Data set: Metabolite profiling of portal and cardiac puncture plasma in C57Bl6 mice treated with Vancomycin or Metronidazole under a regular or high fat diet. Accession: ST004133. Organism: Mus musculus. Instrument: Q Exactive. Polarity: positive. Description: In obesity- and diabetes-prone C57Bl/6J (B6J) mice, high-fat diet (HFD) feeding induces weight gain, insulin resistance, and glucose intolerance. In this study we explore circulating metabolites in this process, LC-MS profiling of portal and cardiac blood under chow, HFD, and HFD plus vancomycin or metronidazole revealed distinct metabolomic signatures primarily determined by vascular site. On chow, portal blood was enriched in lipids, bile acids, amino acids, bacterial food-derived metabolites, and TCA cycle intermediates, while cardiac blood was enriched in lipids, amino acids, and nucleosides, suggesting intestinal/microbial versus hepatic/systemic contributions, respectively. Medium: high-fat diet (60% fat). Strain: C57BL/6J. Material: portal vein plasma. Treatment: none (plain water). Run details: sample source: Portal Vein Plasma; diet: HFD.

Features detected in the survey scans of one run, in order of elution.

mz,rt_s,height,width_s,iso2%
433.276,114,2.5e5,2,-
267.118,114,2.0e6,2,-
336.308,114,1.4e6,2,-
81.069,114,1.2e6,3,-
261.204,114,8.5e5,2,-
100.075,114,7.3e5,3,-
333.297,114,4.8e5,2,-
459.256,114,4.7e5,3,-
101.023,114,3.2e5,1,-
508.205,114,3.1e5,2,-
457.180,114,2.9e5,2,-
170.117,114,2.9e5,1,-
145.049,114,2.7e5,2,-
427.230,114,2.4e5,2,-
232.153,114,1.8e6,2,-
118.064,114,1.1e6,7,-
358.146,114,9.3e5,2,-
401.251,114,5.2e5,2,-
303.178,114,5.0e5,3,-
346.166,114,5.0e5,1,-
647.153,114,3.8e5,5,-
127.111,114,3.7e5,2,-
85.027,114,3.5e5,2,-
599.245,114,3.5e5,3,-
393.162,114,3.5e5,1,-
387.235,114,3.4e5,3,-
331.126,114,2.4e5,2,-
105.069,114,1.8e6,2,-
258.168,114,1.5e6,2,-
209.077,114,1.5e6,2,-
258.205,114,8.1e5,3,-
313.160,114,7.2e5,3,-
632.274,114,5.7e5,2,-
172.132,114,5.6e5,2,-
97.064,114,5.4e5,3,-
627.239,114,3.5e5,4,-
95.085,115,2.4e6,3,-
125.059,115,1.0e6,3,-
237.147,115,9.9e5,3,-
133.064,115,6.9e5,2,-
